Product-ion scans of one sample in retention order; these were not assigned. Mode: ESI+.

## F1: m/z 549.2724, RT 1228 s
| ProductMz | Int. |
| ----- | ----- |
| 184.0729 | 100 |
| 462.2657 | 75 |
| 342.3074 | 38 |
| 104.1068 | 38 |
| 207.9974 | 22 |
| 444.2561 | 20 |
| 185.0764 | 16 |
| 461.2640 | 15 |
| 120.9657 | 10 |
| 341.3055 | 9 |
| 195.0029 | 6 |
| 105.1098 | 5 |
| 189.9866 | 4 |
| 209.0014 | 4 |
| 531.3657 | 4 |
| 159.0655 | 3 |
| 232.2260 | 3 |
| 443.2482 | 3 |

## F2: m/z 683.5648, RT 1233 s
| ProductMz | Int. |
| ----- | ----- |
| 294.1409 | 100 |
| 625.6212 | 78 |
| 596.4034 | 38 |
| 316.3052 | 32 |
| 195.0175 | 28 |
| 665.4246 | 26 |
| 354.3807 | 25 |
| 277.2799 | 24 |
| 624.9058 | 22 |
| 276.1829 | 21 |
| 210.1074 | 21 |
| 296.2534 | 20 |
| 585.3000 | 15 |
| 172.1460 | 15 |
| 607.3762 | 14 |
| 280.2359 | 13 |
| 498.4606 | 11 |
| 542.3162 | 10 |

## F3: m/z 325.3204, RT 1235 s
| ProductMz | Int. |
| ----- | ----- |
| 253.1531 | 100 |
| 307.2159 | 65 |
| 269.2597 | 20 |
| 217.1348 | 18 |
| 123.0577 | 16 |
| 235.1500 | 15 |
| 297.2144 | 14 |
| 289.3536 | 14 |
| 165.1256 | 13 |
| 280.2859 | 12 |
| 168.9398 | 11 |
| 271.1557 | 10 |
| 136.9996 | 9 |
| 281.3277 | 8 |
| 179.1418 | 7 |
| 225.0973 | 7 |
| 212.9724 | 7 |
| 180.9723 | 7 |

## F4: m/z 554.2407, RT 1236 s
| ProductMz | Int. |
| ----- | ----- |
| 509.1840 | 100 |
| 453.1207 | 14 |
| 223.0505 | 8 |
| 184.0729 | 7 |
| 279.1105 | 5 |
| 321.0268 | 5 |
| 133.0853 | 5 |
| 465.2330 | 4 |
| 422.0306 | 3 |
| 202.2049 | 3 |
| 490.4007 | 3 |
| 123.8382 | 3 |
| 539.7970 | 3 |
| 243.2869 | 3 |
| 255.2306 | 3 |
| 241.0465 | 3 |
| 156.1297 | 3 |
| 392.1661 | 3 |

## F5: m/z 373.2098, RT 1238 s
| ProductMz | Int. |
| ----- | ----- |
| 373.2103 | 100 |
| 233.0834 | 5 |
| 287.0054 | 2 |
| 187.0958 | 2 |
| 357.0657 | 2 |
| 341.3042 | 1 |
| 284.2658 | 1 |
| 228.1785 | 1 |
| 229.1800 | 1 |
| 111.0435 | 1 |
| 356.2938 | 1 |
| 102.0544 | 1 |

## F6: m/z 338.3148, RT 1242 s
| ProductMz | Int. |
| ----- | ----- |
| 226.0396 | 100 |
| 320.1306 | 79 |
| 170.1808 | 44 |
| 264.1889 | 31 |
| 242.0717 | 22 |
| 282.0567 | 22 |
| 137.1127 | 13 |
| 220.2100 | 13 |
| 268.3075 | 11 |
| 228.1041 | 8 |
| 225.1451 | 7 |
| 192.0990 | 6 |

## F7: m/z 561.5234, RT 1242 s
| ProductMz | Int. |
| ----- | ----- |
| 197.0802 | 100 |
| 198.0837 | 47 |
| 365.2632 | 20 |
| 364.2649 | 10 |
| 253.1398 | 9 |
| 267.2873 | 7 |
| 543.3578 | 6 |
| 513.6541 | 6 |
| 301.8925 | 5 |
| 459.3810 | 5 |
| 207.8648 | 5 |
| 395.3169 | 5 |
| 174.9065 | 4 |
| 301.9825 | 4 |
| 291.1181 | 4 |
| 135.8490 | 4 |
| 229.1348 | 4 |

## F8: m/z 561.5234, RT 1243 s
| ProductMz | Int. |
| ----- | ----- |
| 281.1913 | 100 |
| 365.2356 | 64 |
| 280.2014 | 53 |
| 282.2251 | 48 |
| 543.3377 | 31 |
| 364.2248 | 28 |
| 501.3157 | 17 |
| 544.3363 | 14 |
| 488.3492 | 11 |
| 265.1906 | 11 |
| 264.2331 | 10 |
| 487.1876 | 8 |
| 518.2296 | 8 |
| 473.3463 | 8 |
| 246.1571 | 7 |
| 503.3799 | 6 |
| 263.2388 | 6 |
| 245.2050 | 5 |

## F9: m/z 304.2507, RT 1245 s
| ProductMz | Int. |
| ----- | ----- |
| 287.1700 | 100 |
| 269.2952 | 32 |
| 128.0985 | 12 |
| 110.9321 | 11 |
| 182.1452 | 9 |
| 220.1718 | 6 |
| 248.0235 | 4 |

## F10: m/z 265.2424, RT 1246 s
| ProductMz | Int. |
| ----- | ----- |
| 247.2397 | 100 |
| 245.1913 | 12 |
| 165.1418 | 11 |
| 136.1227 | 7 |
| 209.1175 | 4 |
| 138.0920 | 4 |
| 121.0874 | 4 |
| 175.1937 | 4 |
| 110.1462 | 3 |
| 223.1216 | 3 |
| 163.1553 | 3 |
| 190.1794 | 2 |
| 177.1791 | 2 |
| 84.0251 | 2 |
| 161.1609 | 2 |
| 114.0679 | 2 |
| 153.0363 | 2 |
| 123.1002 | 2 |

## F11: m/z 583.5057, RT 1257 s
| ProductMz | Int. |
| ----- | ----- |
| 473.1447 | 100 |
| 442.3227 | 48 |
| 219.1740 | 21 |
| 474.1494 | 16 |
| 266.9778 | 15 |
| 304.9439 | 14 |
| 465.2342 | 13 |
| 498.2303 | 10 |
| 142.0262 | 8 |
| 342.3058 | 8 |
| 313.2737 | 5 |
| 174.0903 | 5 |
| 485.3210 | 5 |
| 175.0588 | 5 |
| 341.3056 | 5 |
| 133.0853 | 4 |
| 303.9434 | 4 |
| 164.9289 | 4 |

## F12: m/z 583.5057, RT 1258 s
| ProductMz | Int. |
| ----- | ----- |
| 473.1070 | 100 |
| 565.3445 | 92 |
| 442.3213 | 81 |
| 267.0011 | 36 |
| 498.3091 | 27 |
| 219.1133 | 26 |
| 341.2616 | 22 |
| 523.3513 | 21 |
| 304.2130 | 19 |
| 509.4931 | 18 |
| 566.3977 | 17 |
| 485.3092 | 16 |
| 481.2724 | 15 |
| 503.4230 | 15 |
| 465.2888 | 13 |
| 551.3820 | 13 |
| 287.2505 | 11 |
| 474.1716 | 10 |

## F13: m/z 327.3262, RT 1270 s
| ProductMz | Int. |
| ----- | ----- |
| 98.9839 | 100 |
| 174.9923 | 25 |
| 295.2612 | 23 |
| 309.2271 | 16 |
| 263.2368 | 15 |
| 97.0998 | 15 |
| 275.2194 | 12 |
| 277.8168 | 11 |
| 184.0818 | 10 |

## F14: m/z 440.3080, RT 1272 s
| ProductMz | Int. |
| ----- | ----- |
| 268.2903 | 100 |
| 440.3022 | 74 |
| 266.2836 | 67 |
| 422.2923 | 65 |
| 286.3005 | 60 |
| 267.2870 | 37 |
| 284.2941 | 31 |
| 285.2975 | 22 |
| 366.2660 | 21 |
| 365.2641 | 5 |
| 420.2870 | 3 |
| 364.2588 | 3 |
| 155.0098 | 2 |

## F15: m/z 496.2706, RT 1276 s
| ProductMz | Int. |
| ----- | ----- |
| 478.3530 | 100 |
| 184.0121 | 31 |
| 451.3280 | 23 |
| 479.3615 | 13 |
| 440.3565 | 11 |
| 438.3905 | 6 |
| 487.2125 | 4 |
| 424.4152 | 3 |
| 433.1494 | 2 |
| 460.2127 | 2 |
| 468.1779 | 2 |
| 302.2879 | 2 |
| 104.1212 | 2 |
| 494.2105 | 2 |
| 453.0474 | 2 |
| 274.2542 | 2 |
| 423.3802 | 2 |
| 325.3307 | 2 |

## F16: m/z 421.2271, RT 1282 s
| ProductMz | Int. |
| ----- | ----- |
| 365.1654 | 100 |
| 266.2838 | 43 |
| 267.2870 | 20 |
| 309.1031 | 8 |
| 155.0099 | 4 |

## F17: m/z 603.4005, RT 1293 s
| ProductMz | Int. |
| ----- | ----- |
| 585.4145 | 100 |
| 505.4439 | 46 |
| 321.3113 | 41 |
| 559.4911 | 38 |
| 547.0938 | 36 |
| 518.3731 | 31 |
| 543.3771 | 31 |
| 263.2178 | 30 |
| 192.0988 | 27 |
| 498.4973 | 24 |
| 560.4097 | 23 |
| 247.2108 | 22 |
| 501.5429 | 21 |
| 409.0113 | 20 |
| 545.3456 | 19 |
| 313.3404 | 19 |
| 364.0457 | 19 |
| 586.3853 | 18 |

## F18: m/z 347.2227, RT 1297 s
| ProductMz | Int. |
| ----- | ----- |
| 330.1779 | 100 |
| 264.1067 | 53 |
| 205.9966 | 38 |
| 170.0610 | 9 |
| 331.2010 | 7 |
| 208.2141 | 4 |
| 265.2023 | 3 |
| 142.1258 | 2 |
| 204.1070 | 1 |
| 206.9287 | 1 |

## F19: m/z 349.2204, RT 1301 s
| ProductMz | Int. |
| ----- | ----- |
| 332.1460 | 100 |
| 266.0851 | 42 |
| 208.0103 | 38 |
| 331.2575 | 10 |
| 333.2186 | 8 |
| 170.0647 | 8 |
| 207.0985 | 4 |
| 144.1374 | 3 |
| 206.1016 | 3 |
| 265.2534 | 2 |
| 171.0677 | 2 |
| 264.1882 | 2 |
| 193.1642 | 2 |
| 267.2633 | 1 |
| 142.1243 | 1 |

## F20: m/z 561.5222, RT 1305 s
| ProductMz | Int. |
| ----- | ----- |
| 543.4484 | 100 |
| 281.2518 | 40 |
| 280.2732 | 36 |
| 282.1591 | 31 |
| 544.4171 | 23 |
| 263.2483 | 19 |
| 503.4170 | 18 |
| 501.2880 | 14 |
| 365.3133 | 9 |
| 473.3090 | 9 |
| 552.6586 | 8 |
| 253.2391 | 8 |
| 341.3685 | 8 |
| 526.5927 | 8 |
| 516.4998 | 7 |
| 264.2245 | 7 |
| 413.3501 | 6 |
| 476.1979 | 5 |

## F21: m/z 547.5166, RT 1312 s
| ProductMz | Int. |
| ----- | ----- |
| 146.9812 | 100 |
| 488.2812 | 78 |
| 342.3070 | 58 |
| 341.3044 | 26 |
| 461.2628 | 23 |
| 147.9845 | 10 |
| 207.9972 | 10 |
| 487.2763 | 8 |
| 443.2570 | 6 |
| 529.3694 | 4 |
| 233.0812 | 4 |
| 104.1073 | 3 |
| 164.9293 | 3 |
| 133.0847 | 3 |
| 176.1647 | 2 |
| 424.4139 | 2 |
| 360.8758 | 2 |
| 329.2321 | 2 |

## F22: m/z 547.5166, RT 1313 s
| ProductMz | Int. |
| ----- | ----- |
| 488.3102 | 100 |
| 487.2626 | 14 |
| 529.3914 | 12 |
| 530.3364 | 8 |
| 280.3323 | 5 |
| 489.3922 | 3 |
| 484.3790 | 3 |
| 443.3675 | 2 |
| 502.1610 | 2 |
| 461.3473 | 2 |
| 233.1147 | 1 |
| 459.1881 | 1 |
| 538.5934 | 1 |
| 307.0905 | 1 |
| 434.2112 | 1 |
| 511.7319 | 1 |
| 463.3063 | 1 |
| 268.1906 | 1 |

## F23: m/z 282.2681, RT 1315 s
| ProductMz | Int. |
| ----- | ----- |
| 265.1852 | 100 |
| 247.1818 | 48 |
| 264.1684 | 10 |
| 246.2580 | 5 |
| 245.1050 | 3 |
| 226.2003 | 2 |
| 266.0804 | 2 |
| 163.1648 | 2 |
| 166.1985 | 2 |
| 181.2079 | 2 |
| 142.0817 | 2 |
| 184.1716 | 2 |
| 128.0631 | 2 |
| 149.1095 | 2 |
| 165.1587 | 2 |
| 109.1281 | 1 |
| 135.0539 | 1 |
| 151.1868 | 1 |

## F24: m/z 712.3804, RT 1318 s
| ProductMz | Int. |
| ----- | ----- |
| 184.0727 | 100 |
| 369.1819 | 68 |
| 598.2673 | 51 |
| 654.3287 | 40 |
| 637.2992 | 29 |
| 542.2064 | 18 |
| 313.1194 | 17 |
| 181.0262 | 14 |
| 581.2427 | 12 |
| 133.0849 | 10 |
| 171.1382 | 9 |
| 341.3041 | 8 |
| 428.3679 | 8 |
| 571.3464 | 6 |
| 348.3858 | 6 |
| 401.9739 | 6 |
| 199.1703 | 5 |
| 280.2681 | 5 |

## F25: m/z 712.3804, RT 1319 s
| ProductMz | Int. |
| ----- | ----- |
| 654.3246 | 100 |
| 694.2832 | 13 |
| 703.4146 | 5 |
| 613.6005 | 5 |
| 571.3170 | 4 |
| 625.3664 | 3 |
| 669.5143 | 3 |
| 614.5137 | 3 |
| 589.3405 | 3 |
| 591.6323 | 3 |
| 668.3942 | 2 |
| 651.3783 | 2 |
| 653.4125 | 2 |
| 695.4645 | 2 |
| 621.6212 | 2 |
| 655.2233 | 2 |
| 444.3619 | 2 |
| 676.5333 | 2 |

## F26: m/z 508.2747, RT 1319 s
| ProductMz | Int. |
| ----- | ----- |
| 447.2233 | 100 |
| 508.2755 | 63 |
| 167.9791 | 45 |
| 325.3282 | 8 |
| 155.0098 | 5 |
| 465.2331 | 5 |
| 324.3246 | 2 |
| 104.1067 | 2 |
| 124.9371 | 1 |
| 184.0730 | 1 |
| 185.9898 | 1 |

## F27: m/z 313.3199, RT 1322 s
| ProductMz | Int. |
| ----- | ----- |
| 313.3228 | 100 |
| 295.1913 | 69 |
| 257.1906 | 35 |
| 183.0748 | 31 |
| 129.0026 | 25 |
| 201.1397 | 23 |
| 205.0865 | 19 |
| 231.2730 | 15 |
| 277.3126 | 12 |
| 147.0849 | 11 |
| 229.2502 | 11 |
| 237.1198 | 10 |
| 181.1016 | 10 |
| 299.6841 | 8 |
| 296.2405 | 8 |
| 254.1799 | 7 |
| 84.9473 | 6 |
| 267.1972 | 6 |

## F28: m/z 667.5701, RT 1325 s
| ProductMz | Int. |
| ----- | ----- |
| 610.4498 | 100 |
| 625.2866 | 87 |
| 651.5319 | 87 |
| 650.4075 | 82 |
| 607.2444 | 77 |
| 570.5541 | 61 |
| 540.5227 | 49 |
| 242.2010 | 47 |
| 618.4554 | 43 |
| 346.0758 | 42 |
| 636.4821 | 42 |
| 299.0533 | 41 |
| 381.4255 | 38 |
| 357.1848 | 36 |
| 649.4341 | 35 |
| 339.3133 | 35 |
| 467.3040 | 34 |
| 253.0143 | 34 |

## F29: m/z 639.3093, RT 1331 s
| ProductMz | Int. |
| ----- | ----- |
| 583.2482 | 100 |
| 527.1855 | 34 |
| 582.2454 | 22 |
| 526.1830 | 15 |
| 639.3107 | 15 |
| 394.0888 | 9 |
| 395.0911 | 7 |
| 393.0856 | 5 |
| 471.1229 | 3 |
| 337.0233 | 3 |
| 338.0267 | 3 |
| 339.0278 | 2 |
| 470.1199 | 2 |
| 525.1806 | 2 |
| 581.2419 | 1 |
| 147.1166 | 1 |

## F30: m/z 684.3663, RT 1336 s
| ProductMz | Int. |
| ----- | ----- |
| 583.2476 | 100 |
| 639.3090 | 34 |
| 582.2444 | 33 |
| 527.1868 | 16 |
| 526.1820 | 11 |
| 525.1656 | 7 |
| 394.0891 | 3 |
| 581.2278 | 3 |
| 584.2713 | 3 |
| 638.3165 | 3 |
| 110.0357 | 2 |
| 569.3972 | 2 |
| 236.7990 | 2 |
| 120.9688 | 2 |
| 140.0079 | 2 |
| 218.1092 | 2 |
| 258.2023 | 2 |
| 666.6189 | 2 |

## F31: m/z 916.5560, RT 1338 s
| ProductMz | Int. |
| ----- | ----- |
| 581.2406 | 100 |
| 637.3035 | 31 |
| 525.1810 | 17 |
| 393.0843 | 6 |
| 184.0729 | 5 |
| 469.1032 | 4 |
| 280.2638 | 2 |
| 337.0206 | 2 |
| 526.1683 | 2 |
| 552.6346 | 1 |
| 376.9867 | 1 |
| 309.1673 | 1 |
| 245.2238 | 1 |
| 856.6973 | 1 |
| 106.8706 | 1 |
| 763.1511 | 1 |
| 239.2004 | 1 |
| 125.9829 | 1 |

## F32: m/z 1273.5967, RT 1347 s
| ProductMz | Int. |
| ----- | ----- |
| 637.3223 | 100 |
| 581.2327 | 36 |
| 525.2533 | 11 |
| 469.1614 | 4 |
| 638.4120 | 1 |

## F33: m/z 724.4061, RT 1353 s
| ProductMz | Int. |
| ----- | ----- |
| 643.1863 | 100 |
| 715.0980 | 86 |
| 665.4655 | 85 |
| 455.1220 | 78 |
| 471.1960 | 73 |
| 571.7986 | 73 |
| 307.3225 | 49 |
| 183.9389 | 45 |
| 625.4701 | 45 |
| 705.5272 | 45 |
| 382.0901 | 43 |
| 340.1332 | 39 |
| 300.2452 | 18 |
| 175.0664 | 17 |

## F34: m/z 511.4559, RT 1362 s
| ProductMz | Int. |
| ----- | ----- |
| 493.4003 | 100 |
| 494.3786 | 43 |
| 501.7838 | 38 |
| 309.1099 | 20 |
| 409.6577 | 19 |
| 469.4694 | 19 |
| 483.5090 | 18 |
| 431.5107 | 14 |
| 455.4460 | 12 |
| 382.2786 | 12 |
| 266.2067 | 12 |
| 466.2244 | 11 |
| 406.1888 | 10 |
| 476.3998 | 8 |
| 357.3194 | 7 |
| 423.3339 | 7 |
| 453.2824 | 6 |
| 363.3515 | 6 |

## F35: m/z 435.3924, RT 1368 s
| ProductMz | Int. |
| ----- | ----- |
| 171.0725 | 100 |
| 418.3580 | 79 |
| 154.0287 | 43 |
| 417.4298 | 6 |
| 435.3982 | 5 |
| 322.8539 | 4 |
| 400.3929 | 3 |
| 324.8821 | 2 |
| 320.9600 | 2 |
| 109.0443 | 1 |
| 401.4316 | 1 |
| 379.2149 | 1 |
| 282.2600 | 1 |
| 137.0552 | 1 |

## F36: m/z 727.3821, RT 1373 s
| ProductMz | Int. |
| ----- | ----- |
| 669.3296 | 100 |
| 613.2675 | 73 |
| 184.0729 | 49 |
| 369.1819 | 30 |
| 543.3615 | 20 |
| 557.2074 | 14 |
| 544.3586 | 9 |
| 667.3489 | 6 |
| 432.5232 | 5 |
| 531.1765 | 5 |
| 705.0966 | 5 |
| 214.8622 | 5 |
| 702.3829 | 5 |
| 177.7868 | 5 |
| 628.3921 | 5 |
| 260.9799 | 5 |
| 676.9822 | 5 |
| 338.8054 | 4 |

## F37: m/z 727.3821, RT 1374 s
| ProductMz | Int. |
| ----- | ----- |
| 669.3689 | 100 |
| 628.5518 | 20 |
| 667.3848 | 18 |
| 629.5629 | 7 |
| 668.5966 | 6 |
| 708.5524 | 5 |
| 184.0101 | 3 |
| 585.5470 | 3 |
| 684.4923 | 2 |
| 707.9307 | 2 |
| 586.4418 | 2 |
| 543.4677 | 2 |
| 658.7305 | 2 |
| 683.4032 | 2 |
| 677.5441 | 2 |
| 622.4185 | 1 |
| 386.1510 | 1 |
| 670.5504 | 1 |

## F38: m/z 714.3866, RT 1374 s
| ProductMz | Int. |
| ----- | ----- |
| 669.3300 | 100 |
| 613.2675 | 98 |
| 369.1815 | 53 |
| 557.2053 | 30 |
| 313.1193 | 11 |
| 283.1086 | 5 |
| 181.0255 | 4 |
| 245.0930 | 3 |
| 283.2625 | 2 |
| 184.0729 | 2 |
| 339.1707 | 2 |
| 383.1970 | 2 |
| 353.1865 | 1 |
| 501.1432 | 1 |

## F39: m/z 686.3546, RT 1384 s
| ProductMz | Int. |
| ----- | ----- |
| 668.5437 | 100 |
| 546.3708 | 30 |
| 588.4425 | 26 |
| 448.1964 | 26 |
| 341.3525 | 23 |
| 536.2386 | 22 |
| 556.4666 | 20 |
| 549.4366 | 20 |
| 641.7038 | 18 |
| 562.4501 | 17 |
| 606.6171 | 16 |
| 671.0146 | 16 |
| 630.6622 | 16 |
| 415.8678 | 15 |
| 326.0334 | 14 |
| 545.3968 | 14 |
| 669.4485 | 14 |
| 667.4089 | 13 |

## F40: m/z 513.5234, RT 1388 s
| ProductMz | Int. |
| ----- | ----- |
| 257.2520 | 100 |
| 258.2754 | 64 |
| 256.2391 | 62 |
| 495.4414 | 2 |
| 496.2882 | 1 |
| 443.2799 | 1 |
| 468.4172 | 1 |

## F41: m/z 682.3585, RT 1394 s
| ProductMz | Int. |
| ----- | ----- |
| 581.2410 | 100 |
| 637.3035 | 52 |
| 525.1785 | 18 |
| 184.0730 | 12 |
| 393.0856 | 4 |
| 341.3016 | 3 |
| 185.0768 | 2 |
| 337.0224 | 1 |
| 469.1139 | 1 |

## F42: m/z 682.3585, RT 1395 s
| ProductMz | Int. |
| ----- | ----- |
| 416.1299 | 100 |
| 541.5532 | 77 |
| 598.5032 | 71 |
| 664.5397 | 68 |
| 623.4557 | 65 |
| 341.3578 | 63 |
| 663.7618 | 60 |
| 289.2740 | 51 |
| 637.3846 | 39 |
| 490.7134 | 38 |
| 625.2791 | 31 |
| 488.4430 | 30 |
| 624.3959 | 30 |
| 602.6558 | 29 |
| 443.0205 | 28 |
| 371.3162 | 26 |
| 608.6537 | 25 |
| 665.4777 | 24 |

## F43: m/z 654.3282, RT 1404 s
| ProductMz | Int. |
| ----- | ----- |
| 595.2998 | 100 |
| 636.4821 | 95 |
| 341.2071 | 93 |
| 326.9531 | 89 |
| 342.2229 | 87 |
| 312.2392 | 87 |
| 556.8559 | 70 |
| 415.2339 | 69 |
| 369.1603 | 56 |
| 394.3464 | 55 |
| 159.1859 | 53 |
| 343.4230 | 47 |
| 506.2713 | 45 |
| 530.4685 | 45 |
| 483.3492 | 44 |
| 554.4382 | 44 |
| 230.0223 | 43 |
| 597.0863 | 43 |

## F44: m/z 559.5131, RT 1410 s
| ProductMz | Int. |
| ----- | ----- |
| 541.3245 | 100 |
| 550.5510 | 26 |
| 418.3044 | 24 |
| 542.2891 | 18 |
| 461.4074 | 8 |
| 498.2518 | 7 |
| 501.4942 | 7 |
| 496.3077 | 5 |
| 514.4391 | 4 |
| 516.3452 | 4 |
| 515.3160 | 3 |
| 417.3949 | 3 |
| 318.2559 | 3 |
| 513.3459 | 2 |
| 313.3168 | 2 |
| 523.3724 | 2 |
| 527.2917 | 2 |
| 485.3438 | 2 |

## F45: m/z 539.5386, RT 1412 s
| ProductMz | Int. |
| ----- | ----- |
| 522.1367 | 100 |
| 521.3884 | 62 |
| 506.1144 | 34 |
| 283.1804 | 21 |
| 481.4148 | 21 |
| 284.1979 | 15 |
| 494.3222 | 14 |
| 271.9377 | 13 |
| 282.1548 | 12 |
| 467.4044 | 11 |
| 507.4550 | 8 |
| 483.0931 | 8 |
| 377.3113 | 8 |
| 449.3362 | 7 |
| 480.3369 | 7 |
| 441.2303 | 5 |
| 510.2305 | 5 |
| 469.0086 | 5 |

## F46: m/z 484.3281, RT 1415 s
| ProductMz | Int. |
| ----- | ----- |
| 343.3102 | 100 |
| 341.3033 | 25 |
| 342.3073 | 21 |
| 184.0726 | 5 |
| 312.3172 | 5 |
| 155.0096 | 4 |
| 466.2383 | 2 |
| 310.3099 | 2 |
| 123.1167 | 2 |
| 149.0721 | 2 |
| 169.0531 | 2 |
| 383.1257 | 2 |
| 130.9383 | 2 |
| 262.8886 | 2 |
| 225.0894 | 2 |

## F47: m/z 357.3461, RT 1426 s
| ProductMz | Int. |
| ----- | ----- |
| 115.0387 | 100 |
| 287.0056 | 60 |
| 285.0078 | 12 |
| 133.0492 | 10 |
| 286.0058 | 9 |
| 280.7619 | 6 |
| 294.2740 | 5 |
| 284.2131 | 5 |
| 324.3052 | 5 |
| 108.9819 | 5 |
| 230.1237 | 5 |
| 146.9097 | 4 |
| 224.0930 | 4 |
| 230.1040 | 4 |

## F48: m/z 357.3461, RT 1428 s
| ProductMz | Int. |
| ----- | ----- |
| 269.0376 | 100 |
| 245.2294 | 44 |
| 339.2786 | 20 |
| 228.2606 | 17 |
| 329.2672 | 15 |
| 313.1919 | 15 |
| 294.2172 | 13 |
| 321.3671 | 11 |
| 157.1975 | 10 |
| 150.9672 | 10 |
| 201.2488 | 10 |
| 205.1778 | 8 |
| 163.1095 | 6 |
| 134.0875 | 4 |
| 301.9660 | 4 |
| 173.1104 | 4 |
| 299.2964 | 3 |
| 114.9612 | 2 |

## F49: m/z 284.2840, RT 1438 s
| ProductMz | Int. |
| ----- | ----- |
| 267.2300 | 100 |
| 266.2643 | 49 |
| 249.2123 | 48 |
| 248.1998 | 25 |
| 247.2800 | 6 |
| 150.1432 | 3 |
| 157.1867 | 3 |
| 227.1591 | 3 |
| 178.1074 | 3 |
| 199.1881 | 2 |
| 171.1636 | 2 |
| 185.1035 | 2 |
| 228.2160 | 2 |
| 152.0725 | 2 |
| 151.1843 | 2 |
| 172.1719 | 2 |
| 143.0710 | 2 |
| 213.2222 | 2 |

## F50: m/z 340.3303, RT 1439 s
| ProductMz | Int. |
| ----- | ----- |
| 285.3166 | 100 |
| 109.1033 | 43 |
| 247.2694 | 34 |
| 97.0968 | 30 |
| 265.2585 | 19 |
| 123.0499 | 19 |
| 81.0745 | 15 |
| 323.2799 | 11 |
| 215.2267 | 10 |
| 125.1388 | 10 |
| 137.1280 | 9 |
| 187.1035 | 9 |
| 151.1210 | 8 |
| 163.2100 | 8 |
| 171.1481 | 7 |
| 325.0186 | 7 |
| 179.1902 | 7 |
| 144.8891 | 6 |

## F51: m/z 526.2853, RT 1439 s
| ProductMz | Int. |
| ----- | ----- |
| 465.2343 | 100 |
| 526.2869 | 65 |
| 167.9793 | 27 |
| 483.2448 | 4 |
| 185.9899 | 3 |
| 341.3040 | 2 |
| 106.0497 | 2 |
| 184.0727 | 2 |
| 470.1214 | 1 |

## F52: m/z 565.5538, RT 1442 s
| ProductMz | Int. |
| ----- | ----- |
| 283.2377 | 100 |
| 282.2298 | 59 |
| 284.2796 | 49 |
| 266.2766 | 4 |
| 265.2558 | 3 |
| 547.4963 | 3 |
| 267.2933 | 2 |
| 247.3094 | 1 |
| 548.5716 | 1 |
| 248.2797 | 1 |
| 427.9768 | 1 |

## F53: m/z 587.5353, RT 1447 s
| ProductMz | Int. |
| ----- | ----- |
| 305.3586 | 100 |
| 342.3009 | 95 |
| 396.3470 | 90 |
| 569.4684 | 86 |
| 570.4097 | 84 |
| 306.3570 | 81 |
| 447.0212 | 75 |
| 304.2934 | 69 |
| 545.4312 | 69 |
| 489.4199 | 61 |
| 341.3727 | 45 |
| 552.2087 | 30 |
| 446.1125 | 26 |
| 302.2985 | 24 |
| 455.3208 | 23 |
| 527.2617 | 21 |
| 529.3661 | 20 |
| 541.2882 | 19 |

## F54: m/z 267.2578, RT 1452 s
| ProductMz | Int. |
| ----- | ----- |
| 249.2263 | 100 |
| 247.3001 | 13 |
| 166.1930 | 11 |
| 150.1761 | 9 |
| 112.1436 | 8 |
| 165.1393 | 7 |
| 182.1303 | 6 |
| 139.1043 | 5 |
| 149.0912 | 5 |
| 170.1850 | 4 |
| 113.0963 | 4 |
| 111.0790 | 4 |
| 142.0856 | 3 |
| 121.9162 | 3 |
| 192.1636 | 3 |
| 167.1353 | 2 |
| 211.1612 | 2 |
| 135.0283 | 2 |

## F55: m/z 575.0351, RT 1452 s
| ProductMz | Int. |
| ----- | ----- |
| 433.8984 | 100 |
| 293.2628 | 83 |
| 434.4000 | 22 |
| 302.2680 | 19 |
| 293.7638 | 12 |
| 442.9029 | 6 |
| 136.0748 | 3 |
| 341.3046 | 3 |
| 302.7697 | 2 |
| 443.4058 | 1 |
| 308.0881 | 1 |

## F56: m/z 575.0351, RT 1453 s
| ProductMz | Int. |
| ----- | ----- |
| 433.8667 | 100 |
| 556.3656 | 8 |
| 483.3990 | 3 |
| 557.4915 | 3 |
| 476.4143 | 3 |
| 558.4766 | 1 |
| 545.5786 | 1 |
| 296.3539 | 1 |
| 501.2076 | 1 |
| 414.4062 | 1 |

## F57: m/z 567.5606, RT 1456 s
| ProductMz | Int. |
| ----- | ----- |
| 284.2415 | 100 |
| 426.4035 | 92 |
| 549.3334 | 82 |
| 495.4352 | 71 |
| 477.5756 | 34 |
| 425.4644 | 33 |
| 285.2051 | 24 |
| 550.3826 | 24 |
| 283.3132 | 22 |
| 423.4391 | 22 |
| 455.7162 | 21 |
| 539.2885 | 18 |
| 341.3930 | 17 |
| 551.7111 | 16 |
| 506.1764 | 12 |
| 184.0723 | 11 |
| 299.3470 | 11 |
| 535.5717 | 11 |

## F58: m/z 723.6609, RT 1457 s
| ProductMz | Int. |
| ----- | ----- |
| 625.5167 | 100 |
| 705.4600 | 61 |
| 582.6440 | 32 |
| 706.4608 | 24 |
| 691.5399 | 21 |
| 586.4716 | 18 |
| 680.5370 | 16 |
| 603.8928 | 12 |
| 681.5079 | 9 |
| 184.0013 | 7 |
| 494.3766 | 6 |
| 456.1341 | 6 |
| 621.4288 | 6 |
| 668.5470 | 6 |
| 663.4917 | 6 |
| 664.3735 | 6 |
| 583.4174 | 5 |
| 667.4637 | 5 |

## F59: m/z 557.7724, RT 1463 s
| ProductMz | Int. |
| ----- | ----- |
| 501.3438 | 100 |
| 313.1895 | 84 |
| 548.1288 | 71 |
| 341.1785 | 56 |
| 411.3525 | 48 |
| 459.2463 | 42 |
| 174.1688 | 38 |
| 235.2298 | 31 |
| 539.1830 | 28 |
| 154.0369 | 24 |
| 353.3475 | 24 |
| 502.3055 | 19 |
| 425.0523 | 17 |
| 288.0998 | 17 |
| 497.3307 | 16 |
| 540.9062 | 13 |

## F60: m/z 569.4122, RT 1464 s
| ProductMz | Int. |
| ----- | ----- |
| 551.4261 | 100 |
| 498.3006 | 57 |
| 534.5515 | 36 |
| 428.3520 | 36 |
| 445.4064 | 26 |
| 377.2950 | 23 |
| 415.2746 | 22 |
| 450.3978 | 17 |
| 427.3304 | 16 |
| 446.1430 | 13 |
| 247.0155 | 11 |
| 287.2423 | 10 |
| 496.4002 | 9 |
| 230.0295 | 9 |
| 309.3625 | 6 |
| 509.6124 | 5 |

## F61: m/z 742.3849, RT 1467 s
| ProductMz | Int. |
| ----- | ----- |
| 221.0833 | 100 |
| 681.3417 | 29 |
| 264.0624 | 28 |
| 601.3746 | 21 |
| 724.3826 | 20 |
| 110.0598 | 17 |
| 504.3074 | 12 |
| 204.0569 | 10 |
| 239.0938 | 10 |
| 287.0938 | 9 |
| 699.3509 | 5 |
| 184.0730 | 4 |
| 583.3641 | 3 |
| 619.3850 | 3 |
| 233.0835 | 3 |
| 361.1306 | 2 |
| 459.1076 | 2 |
| 364.2604 | 2 |

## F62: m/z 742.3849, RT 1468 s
| ProductMz | Int. |
| ----- | ----- |
| 725.4420 | 100 |
| 700.3802 | 15 |
| 505.4075 | 12 |
| 726.4263 | 10 |
| 504.2685 | 9 |
| 602.4762 | 7 |
| 620.5112 | 7 |
| 724.2686 | 7 |
| 239.1721 | 6 |
| 699.3396 | 6 |
| 222.0995 | 5 |
| 645.5574 | 4 |
| 221.0638 | 4 |
| 522.5487 | 4 |
| 708.5126 | 4 |
| 462.3189 | 4 |
| 457.2167 | 3 |
| 601.3773 | 3 |

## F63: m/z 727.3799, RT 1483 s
| ProductMz | Int. |
| ----- | ----- |
| 183.9646 | 100 |
| 628.5884 | 62 |
| 629.6069 | 41 |
| 709.4542 | 25 |
| 708.4524 | 11 |
| 710.4598 | 11 |
| 606.4872 | 10 |
| 667.2107 | 7 |
| 184.9821 | 6 |
| 683.3522 | 6 |
| 341.3853 | 6 |
| 461.2242 | 6 |
| 640.3700 | 5 |
| 496.4817 | 5 |
| 536.1874 | 4 |
| 585.3771 | 4 |
| 443.8200 | 4 |
| 543.4761 | 4 |

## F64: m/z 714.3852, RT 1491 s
| ProductMz | Int. |
| ----- | ----- |
| 669.4807 | 100 |
| 696.4739 | 15 |
| 671.5437 | 12 |
| 655.5837 | 10 |
| 670.3710 | 9 |
| 573.4546 | 8 |
| 594.4333 | 6 |
| 695.5422 | 6 |
| 504.5952 | 6 |
| 613.4580 | 6 |
| 616.4807 | 4 |
| 654.5441 | 4 |
| 652.5361 | 4 |
| 697.3470 | 3 |
| 351.2067 | 3 |
| 412.2805 | 3 |
| 373.2529 | 3 |
| 572.4049 | 3 |

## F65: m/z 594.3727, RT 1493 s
| ProductMz | Int. |
| ----- | ----- |
| 482.2722 | 100 |
| 341.2510 | 74 |
| 464.2845 | 24 |
| 576.3661 | 13 |
| 339.9404 | 4 |
| 453.3754 | 4 |
| 392.2514 | 4 |
| 141.8902 | 3 |
| 440.3725 | 3 |
| 172.0713 | 2 |
| 577.3867 | 2 |
| 338.1806 | 2 |
| 549.4612 | 1 |
| 531.4703 | 1 |
| 342.1176 | 1 |
| 575.5098 | 1 |

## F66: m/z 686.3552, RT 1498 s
| ProductMz | Int. |
| ----- | ----- |
| 668.6529 | 100 |
| 667.9805 | 85 |
| 588.5003 | 44 |
| 431.1122 | 42 |
| 672.6492 | 33 |
| 677.0297 | 32 |
| 429.3628 | 29 |
| 496.2804 | 22 |
| 430.1341 | 22 |
| 402.2307 | 21 |
| 628.1766 | 20 |
| 420.3112 | 15 |
| 545.4407 | 14 |
| 650.5980 | 14 |
| 546.3185 | 14 |
| 329.1716 | 14 |
| 321.2781 | 13 |
| 563.0345 | 12 |

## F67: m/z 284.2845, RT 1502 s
| ProductMz | Int. |
| ----- | ----- |
| 267.2214 | 100 |
| 249.2497 | 51 |
| 266.2166 | 22 |
| 248.2766 | 9 |
| 247.1718 | 6 |
| 228.1364 | 3 |
| 164.1041 | 2 |
| 213.2513 | 2 |
| 151.0597 | 2 |
| 171.1990 | 2 |
| 214.2315 | 2 |
| 150.0859 | 2 |
| 152.1419 | 2 |
| 165.1111 | 2 |
| 200.1152 | 2 |
| 193.2393 | 2 |
| 192.0952 | 2 |
| 143.1608 | 2 |

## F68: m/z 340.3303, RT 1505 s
| ProductMz | Int. |
| ----- | ----- |
| 282.2740 | 100 |
| 324.9842 | 85 |
| 109.1012 | 75 |
| 95.0850 | 59 |
| 322.3069 | 41 |
| 164.0555 | 37 |
| 311.0770 | 32 |
| 180.2246 | 31 |
| 110.8913 | 30 |
| 331.8194 | 29 |

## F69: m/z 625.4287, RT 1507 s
| ProductMz | Int. |
| ----- | ----- |
| 607.5782 | 100 |
| 339.3059 | 86 |
| 537.0836 | 62 |
| 517.5616 | 60 |
| 327.2320 | 59 |
| 581.5341 | 58 |
| 406.2809 | 51 |
| 529.2173 | 51 |
| 407.1878 | 39 |
| 171.0955 | 35 |
| 593.4059 | 28 |
| 527.6008 | 24 |
| 546.6168 | 23 |
| 369.3613 | 21 |
| 377.2197 | 21 |
| 608.2587 | 20 |
| 295.3256 | 20 |
| 160.8533 | 19 |

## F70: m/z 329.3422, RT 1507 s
| ProductMz | Int. |
| ----- | ----- |
| 98.9841 | 100 |
| 174.9915 | 16 |
| 255.1202 | 12 |
| 176.9882 | 11 |
| 187.1107 | 8 |
| 268.2637 | 8 |
| 301.7293 | 4 |
| 284.1153 | 4 |
| 166.9407 | 4 |
| 167.8017 | 4 |

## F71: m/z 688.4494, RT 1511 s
| ProductMz | Int. |
| ----- | ----- |
| 184.0248 | 100 |
| 670.5325 | 49 |
| 265.2116 | 34 |
| 656.4736 | 31 |
| 350.4015 | 27 |
| 625.4833 | 25 |
| 603.2557 | 23 |
| 403.0051 | 21 |
| 645.4335 | 21 |
| 604.2669 | 20 |
| 405.1156 | 19 |
| 660.3456 | 19 |
| 591.0924 | 17 |
| 669.5182 | 17 |
| 642.5712 | 17 |
| 209.9430 | 16 |
| 247.1668 | 16 |
| 492.5595 | 15 |

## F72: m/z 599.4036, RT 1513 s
| ProductMz | Int. |
| ----- | ----- |
| 220.1768 | 100 |
| 219.1735 | 84 |
| 221.1801 | 38 |
| 344.1993 | 6 |
| 163.1126 | 3 |
| 312.2365 | 2 |
| 206.9844 | 2 |
| 313.2720 | 2 |
| 209.0356 | 2 |
| 577.1195 | 2 |
| 450.9767 | 2 |
| 339.2371 | 2 |
| 390.9133 | 2 |
| 254.7247 | 2 |
| 596.3500 | 2 |
| 410.2821 | 2 |
| 285.0217 | 2 |
| 509.4104 | 2 |

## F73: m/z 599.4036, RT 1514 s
| ProductMz | Int. |
| ----- | ----- |
| 220.1237 | 100 |
| 582.3286 | 45 |
| 353.2328 | 39 |
| 219.1172 | 38 |
| 581.4373 | 32 |
| 556.4410 | 31 |
| 313.1816 | 27 |
| 343.2939 | 21 |
| 311.3581 | 21 |
| 487.3979 | 20 |
| 580.5601 | 19 |
| 539.4210 | 16 |
| 359.2085 | 14 |
| 525.2243 | 14 |
| 514.1560 | 13 |
| 166.1056 | 13 |
| 184.0102 | 11 |
| 406.2067 | 11 |

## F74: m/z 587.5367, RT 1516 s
| ProductMz | Int. |
| ----- | ----- |
| 569.4451 | 100 |
| 489.3507 | 88 |
| 570.4337 | 78 |
| 392.4416 | 56 |
| 545.2989 | 48 |
| 544.3442 | 44 |
| 531.4120 | 42 |
| 322.0528 | 26 |
| 513.3848 | 22 |
| 369.8426 | 18 |
| 279.2569 | 18 |
| 495.9277 | 18 |
| 527.5037 | 17 |
| 445.3458 | 15 |
| 267.1411 | 14 |
| 555.5651 | 14 |
| 539.3566 | 14 |
| 458.3126 | 13 |

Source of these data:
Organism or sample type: Mus musculus
Mass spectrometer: LTQ Orbitrap Velos
Time: 1 days
Material: brain cortex
Strain: C57BL/6J
Extract: MPLEx chloroform/methanol, lipid phase
Method: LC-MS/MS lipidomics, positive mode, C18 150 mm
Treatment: West Nile virus E218A mutant
Project: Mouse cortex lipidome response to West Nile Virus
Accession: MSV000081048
